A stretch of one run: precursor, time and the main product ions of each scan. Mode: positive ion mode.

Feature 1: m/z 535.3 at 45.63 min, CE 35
| m/z | rel. int. |
|---|---|
| 207.8 | 17 |
| 211.0 | 30 |
| 255.4 | 12 |
| 283.5 | 49 |
| 285.2 | 35 |
| 292.0 | 8 |
| 295.2 | 16 |
| 313.4 | 13 |
| 355.1 | 24 |
| 371.5 | 28 |
| 373.0 | 100 |
| 384.2 | 9 |
| 406.4 | 24 |
| 433.1 | 28 |
| 437.2 | 38 |
| 444.3 | 7 |
| 445.5 | 45 |
| 459.6 | 10 |
| 480.7 | 22 |
| 490.0 | 22 |
| 491.1 | 28 |
| 492.4 | 10 |
| 493.9 | 20 |
| 502.9 | 36 |
| 516.3 | 18 |
| 517.1 | 29 |
| 518.5 | 41 |
| 519.2 | 41 |

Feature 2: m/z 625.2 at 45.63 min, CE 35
| m/z | rel. int. |
|---|---|
| 317.1 | 100 |
| 478.9 | 22 |

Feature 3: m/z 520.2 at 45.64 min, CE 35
| m/z | rel. int. |
|---|---|
| 288.1 | 5 |
| 373.2 | 100 |
| 391.1 | 20 |
| 502.3 | 11 |

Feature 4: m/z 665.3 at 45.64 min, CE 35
| m/z | rel. int. |
|---|---|
| 464.3 | 5 |
| 508.2 | 5 |
| 615.3 | 10 |
| 621.3 | 9 |
| 633.2 | 5 |
| 647.1 | 100 |

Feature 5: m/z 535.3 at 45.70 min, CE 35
| m/z | rel. int. |
|---|---|
| 193.1 | 19 |
| 211.1 | 5 |
| 263.9 | 13 |
| 266.2 | 45 |
| 284.4 | 16 |
| 309.4 | 7 |
| 312.6 | 28 |
| 318.1 | 6 |
| 326.3 | 36 |
| 373.0 | 88 |
| 373.6 | 8 |
| 381.3 | 26 |
| 431.1 | 6 |
| 479.5 | 12 |
| 491.4 | 100 |
| 494.7 | 6 |
| 505.4 | 12 |
| 507.4 | 9 |
| 508.7 | 7 |
| 510.7 | 22 |
| 515.1 | 16 |
| 517.3 | 68 |
| 519.4 | 26 |
| 525.6 | 18 |
| 535.3 | 34 |

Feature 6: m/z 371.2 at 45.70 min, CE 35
| m/z | rel. int. |
|---|---|
| 192.1 | 5 |
| 209.2 | 50 |
| 210.2 | 100 |
| 354.0 | 6 |

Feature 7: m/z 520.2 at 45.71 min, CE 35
| m/z | rel. int. |
|---|---|
| 288.1 | 5 |
| 373.2 | 100 |
| 391.1 | 19 |
| 502.2 | 10 |

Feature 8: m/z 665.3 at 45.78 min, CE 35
| m/z | rel. int. |
|---|---|
| 615.2 | 18 |
| 633.2 | 11 |
| 647.2 | 100 |

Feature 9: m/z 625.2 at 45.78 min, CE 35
| m/z | rel. int. |
|---|---|
| 317.1 | 100 |
| 479.0 | 22 |

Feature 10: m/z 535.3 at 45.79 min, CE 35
| m/z | rel. int. |
|---|---|
| 183.8 | 16 |
| 207.2 | 21 |
| 210.8 | 21 |
| 229.1 | 31 |
| 282.2 | 14 |
| 284.6 | 12 |
| 304.4 | 17 |
| 313.2 | 14 |
| 315.3 | 9 |
| 325.2 | 19 |
| 355.1 | 32 |
| 371.1 | 23 |
| 373.1 | 100 |
| 374.6 | 61 |
| 395.9 | 23 |
| 407.4 | 10 |
| 411.1 | 23 |
| 423.9 | 8 |
| 433.1 | 45 |
| 445.6 | 25 |
| 448.9 | 12 |
| 465.5 | 39 |
| 475.3 | 36 |
| 487.4 | 40 |
| 489.2 | 36 |
| 499.3 | 74 |
| 500.0 | 25 |
| 504.0 | 29 |
| 505.2 | 32 |
| 516.6 | 12 |
| 517.3 | 88 |
| 518.2 | 14 |
| 519.1 | 38 |
| 525.7 | 36 |

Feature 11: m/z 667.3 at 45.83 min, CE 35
| m/z | rel. int. |
|---|---|
| 452.3 | 13 |
| 478.2 | 7 |
| 496.2 | 5 |
| 510.3 | 37 |
| 617.1 | 9 |
| 635.2 | 100 |
| 649.0 | 10 |

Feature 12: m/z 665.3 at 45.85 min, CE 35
| m/z | rel. int. |
|---|---|
| 615.2 | 26 |
| 633.1 | 15 |
| 647.1 | 100 |

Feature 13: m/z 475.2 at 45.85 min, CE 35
| m/z | rel. int. |
|---|---|
| 169.0 | 12 |
| 173.1 | 4 |
| 182.9 | 5 |
| 209.1 | 11 |
| 227.1 | 100 |
| 251.0 | 7 |
| 431.1 | 9 |
| 439.1 | 4 |
| 457.2 | 20 |

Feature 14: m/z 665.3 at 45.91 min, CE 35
| m/z | rel. int. |
|---|---|
| 452.3 | 16 |
| 478.1 | 9 |
| 496.1 | 6 |
| 510.3 | 33 |
| 617.3 | 12 |
| 635.2 | 100 |
| 649.2 | 14 |

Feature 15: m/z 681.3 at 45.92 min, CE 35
| m/z | rel. int. |
|---|---|
| 259.1 | 4 |
| 301.0 | 12 |
| 319.2 | 19 |
| 337.1 | 20 |
| 524.1 | 5 |
| 631.0 | 5 |
| 645.0 | 32 |
| 649.2 | 4 |
| 663.3 | 100 |

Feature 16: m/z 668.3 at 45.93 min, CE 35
| m/z | rel. int. |
|---|---|
| 452.3 | 10 |
| 453.3 | 14 |
| 479.2 | 6 |
| 497.1 | 5 |
| 510.1 | 16 |
| 511.2 | 33 |
| 618.3 | 12 |
| 635.3 | 24 |
| 636.3 | 100 |
| 650.3 | 10 |

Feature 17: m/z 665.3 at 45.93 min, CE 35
| m/z | rel. int. |
|---|---|
| 616.1 | 25 |
| 634.2 | 17 |
| 647.5 | 20 |
| 648.2 | 100 |

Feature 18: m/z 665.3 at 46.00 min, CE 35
| m/z | rel. int. |
|---|---|
| 452.2 | 18 |
| 478.2 | 10 |
| 496.0 | 7 |
| 510.2 | 33 |
| 617.3 | 15 |
| 634.6 | 9 |
| 635.2 | 100 |
| 648.1 | 9 |
| 649.2 | 14 |

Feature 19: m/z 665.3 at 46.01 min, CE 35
| m/z | rel. int. |
|---|---|
| 615.4 | 6 |
| 616.2 | 23 |
| 633.1 | 6 |
| 634.1 | 14 |
| 647.3 | 32 |
| 648.2 | 100 |

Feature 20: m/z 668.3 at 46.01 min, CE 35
| m/z | rel. int. |
|---|---|
| 452.2 | 7 |
| 453.2 | 13 |
| 479.2 | 7 |
| 497.1 | 6 |
| 510.2 | 12 |
| 511.1 | 31 |
| 618.2 | 15 |
| 635.4 | 28 |
| 636.3 | 100 |
| 650.3 | 7 |

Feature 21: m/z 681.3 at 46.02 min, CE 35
| m/z | rel. int. |
|---|---|
| 259.0 | 6 |
| 301.2 | 18 |
| 319.0 | 34 |
| 337.1 | 32 |
| 524.3 | 4 |
| 631.0 | 10 |
| 645.2 | 68 |
| 649.1 | 12 |
| 662.7 | 24 |
| 663.4 | 100 |

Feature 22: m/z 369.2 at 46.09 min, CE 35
| m/z | rel. int. |
|---|---|
| 133.1 | 5 |
| 161.0 | 6 |
| 184.9 | 4 |
| 189.0 | 40 |
| 191.1 | 88 |
| 207.0 | 100 |
| 243.2 | 19 |
| 251.1 | 10 |
| 279.1 | 9 |
| 315.3 | 5 |
| 327.0 | 18 |
| 350.5 | 19 |
| 351.1 | 75 |
| 361.3 | 5 |

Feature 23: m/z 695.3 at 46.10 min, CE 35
| m/z | rel. int. |
|---|---|
| 506.2 | 9 |
| 538.2 | 100 |
| 556.2 | 4 |
| 659.1 | 15 |
| 663.2 | 33 |
| 677.2 | 15 |

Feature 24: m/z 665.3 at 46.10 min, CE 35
| m/z | rel. int. |
|---|---|
| 616.2 | 25 |
| 634.2 | 13 |
| 648.1 | 100 |

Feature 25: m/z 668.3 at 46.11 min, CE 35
| m/z | rel. int. |
|---|---|
| 452.4 | 8 |
| 453.3 | 12 |
| 479.3 | 7 |
| 497.2 | 4 |
| 510.2 | 10 |
| 511.3 | 33 |
| 618.3 | 16 |
| 635.7 | 31 |
| 636.4 | 100 |
| 650.0 | 11 |

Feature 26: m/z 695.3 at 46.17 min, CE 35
| m/z | rel. int. |
|---|---|
| 538.1 | 100 |
| 645.2 | 5 |
| 659.3 | 12 |
| 663.3 | 48 |
| 677.0 | 20 |

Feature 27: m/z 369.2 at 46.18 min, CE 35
| m/z | rel. int. |
|---|---|
| 133.0 | 38 |
| 137.0 | 7 |
| 177.1 | 5 |
| 191.1 | 37 |
| 207.1 | 4 |
| 208.1 | 8 |
| 209.0 | 100 |
| 241.0 | 5 |
| 251.3 | 5 |
| 275.2 | 5 |
| 283.3 | 5 |
| 290.8 | 6 |
| 293.2 | 5 |
| 309.2 | 11 |
| 323.2 | 41 |
| 325.1 | 11 |
| 335.2 | 9 |
| 339.4 | 8 |
| 352.5 | 11 |
| 353.2 | 50 |

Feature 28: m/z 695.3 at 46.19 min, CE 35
| m/z | rel. int. |
|---|---|
| 481.2 | 10 |
| 506.0 | 5 |
| 507.1 | 7 |
| 525.0 | 5 |
| 533.4 | 5 |
| 538.2 | 54 |
| 539.2 | 97 |
| 570.2 | 5 |
| 620.1 | 6 |
| 628.5 | 10 |
| 646.1 | 5 |
| 652.6 | 5 |
| 659.3 | 12 |
| 660.3 | 13 |
| 663.2 | 32 |
| 664.2 | 100 |
| 678.1 | 41 |

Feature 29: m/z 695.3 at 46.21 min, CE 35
| m/z | rel. int. |
|---|---|
| 506.1 | 9 |
| 538.0 | 100 |
| 645.2 | 9 |
| 659.1 | 11 |
| 663.2 | 51 |
| 677.1 | 18 |

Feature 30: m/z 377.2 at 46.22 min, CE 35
| m/z | rel. int. |
|---|---|
| 109.0 | 8 |
| 126.8 | 100 |
| 144.9 | 11 |
| 187.0 | 30 |
| 253.0 | 9 |
| 257.2 | 10 |
| 271.0 | 38 |
| 275.1 | 39 |
| 288.8 | 43 |
| 359.0 | 15 |

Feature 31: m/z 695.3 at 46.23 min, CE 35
| m/z | rel. int. |
|---|---|
| 397.5 | 4 |
| 480.3 | 6 |
| 481.3 | 10 |
| 506.0 | 14 |
| 524.0 | 9 |
| 538.1 | 41 |
| 539.1 | 100 |
| 604.6 | 6 |
| 634.2 | 5 |
| 635.3 | 7 |
| 642.6 | 6 |
| 646.3 | 17 |
| 647.9 | 4 |
| 651.6 | 7 |
| 660.2 | 19 |
| 663.2 | 43 |
| 664.3 | 57 |
| 671.7 | 9 |
| 676.1 | 5 |
| 677.7 | 8 |
| 678.5 | 7 |
| 679.2 | 4 |
| 681.2 | 6 |

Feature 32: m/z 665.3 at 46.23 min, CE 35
| m/z | rel. int. |
|---|---|
| 510.2 | 10 |
| 615.1 | 19 |
| 633.2 | 14 |
| 647.1 | 100 |

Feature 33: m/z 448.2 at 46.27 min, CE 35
| m/z | rel. int. |
|---|---|
| 161.0 | 7 |
| 204.6 | 7 |
| 205.2 | 7 |
| 219.2 | 9 |
| 233.2 | 20 |
| 251.0 | 25 |
| 252.3 | 6 |
| 261.9 | 9 |
| 268.4 | 30 |
| 269.0 | 49 |
| 286.0 | 11 |
| 287.2 | 100 |
| 299.3 | 23 |
| 300.4 | 45 |
| 301.1 | 86 |
| 304.3 | 8 |
| 309.9 | 6 |
| 317.0 | 10 |
| 318.0 | 19 |
| 318.9 | 11 |
| 328.0 | 6 |
| 329.2 | 27 |
| 334.5 | 7 |
| 360.1 | 10 |
| 363.9 | 15 |
| 367.4 | 8 |
| 385.1 | 19 |
| 388.1 | 20 |
| 389.4 | 23 |
| 402.4 | 7 |
| 403.3 | 16 |
| 413.0 | 24 |
| 420.2 | 15 |
| 429.8 | 41 |
| 430.6 | 84 |
| 438.7 | 29 |

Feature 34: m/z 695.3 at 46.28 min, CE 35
| m/z | rel. int. |
|---|---|
| 520.2 | 4 |
| 534.1 | 4 |
| 538.4 | 45 |
| 539.2 | 100 |
| 556.6 | 9 |
| 557.3 | 5 |
| 607.8 | 4 |
| 646.4 | 15 |
| 660.2 | 8 |
| 663.2 | 24 |
| 664.2 | 40 |
| 677.2 | 11 |
| 678.1 | 34 |
| 679.1 | 5 |

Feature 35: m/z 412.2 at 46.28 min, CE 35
| m/z | rel. int. |
|---|---|
| 247.0 | 11 |
| 306.9 | 7 |
| 377.0 | 100 |
| 394.1 | 11 |
| 394.8 | 16 |

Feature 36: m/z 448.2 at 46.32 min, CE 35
| m/z | rel. int. |
|---|---|
| 191.0 | 5 |
| 205.1 | 8 |
| 233.0 | 14 |
| 237.9 | 5 |
| 250.9 | 13 |
| 268.3 | 16 |
| 269.0 | 41 |
| 287.1 | 54 |
| 298.3 | 5 |
| 299.2 | 34 |
| 301.1 | 100 |
| 310.3 | 7 |
| 313.2 | 5 |
| 336.3 | 5 |
| 349.2 | 6 |
| 360.0 | 6 |
| 367.2 | 18 |
| 385.1 | 15 |
| 402.8 | 9 |
| 429.9 | 21 |
| 430.6 | 59 |
| 431.3 | 6 |
| 433.1 | 8 |
| 439.2 | 5 |

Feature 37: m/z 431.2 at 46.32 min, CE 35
| m/z | rel. int. |
|---|---|
| 145.8 | 7 |
| 183.1 | 51 |
| 199.1 | 21 |
| 207.9 | 8 |
| 231.0 | 19 |
| 233.0 | 37 |
| 235.0 | 8 |
| 236.2 | 8 |
| 245.2 | 15 |
| 251.0 | 18 |
| 255.3 | 11 |
| 257.5 | 10 |
| 268.9 | 20 |
| 281.0 | 6 |
| 299.0 | 32 |
| 321.0 | 8 |
| 334.9 | 17 |
| 341.1 | 9 |
| 343.3 | 10 |
| 349.2 | 39 |
| 356.5 | 9 |
| 358.2 | 24 |
| 359.2 | 12 |
| 367.0 | 25 |
| 369.0 | 9 |
| 374.1 | 12 |
| 377.1 | 41 |
| 386.1 | 32 |
| 387.2 | 6 |
| 389.9 | 26 |
| 394.4 | 7 |
| 395.1 | 99 |
| 408.8 | 11 |
| 413.0 | 100 |
| 414.2 | 10 |
| 422.1 | 32 |

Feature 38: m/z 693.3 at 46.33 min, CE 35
| m/z | rel. int. |
|---|---|
| 259.1 | 5 |
| 301.1 | 7 |
| 319.2 | 13 |
| 337.1 | 17 |
| 643.3 | 4 |
| 657.2 | 10 |
| 675.2 | 100 |

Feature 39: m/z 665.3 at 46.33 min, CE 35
| m/z | rel. int. |
|---|---|
| 510.3 | 11 |
| 615.3 | 22 |
| 633.2 | 18 |
| 647.2 | 100 |

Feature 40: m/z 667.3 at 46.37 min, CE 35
| m/z | rel. int. |
|---|---|
| 452.3 | 12 |
| 478.1 | 4 |
| 510.3 | 51 |
| 617.2 | 9 |
| 635.2 | 100 |
| 649.2 | 9 |

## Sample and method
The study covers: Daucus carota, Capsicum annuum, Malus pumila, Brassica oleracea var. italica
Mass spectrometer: LTQ-FT (Thermo Fisher Scientific)
Sample: organism: Cucurbita maxima; isolate: KDRI2022_SE62_KP014; tissue: fruit
Title: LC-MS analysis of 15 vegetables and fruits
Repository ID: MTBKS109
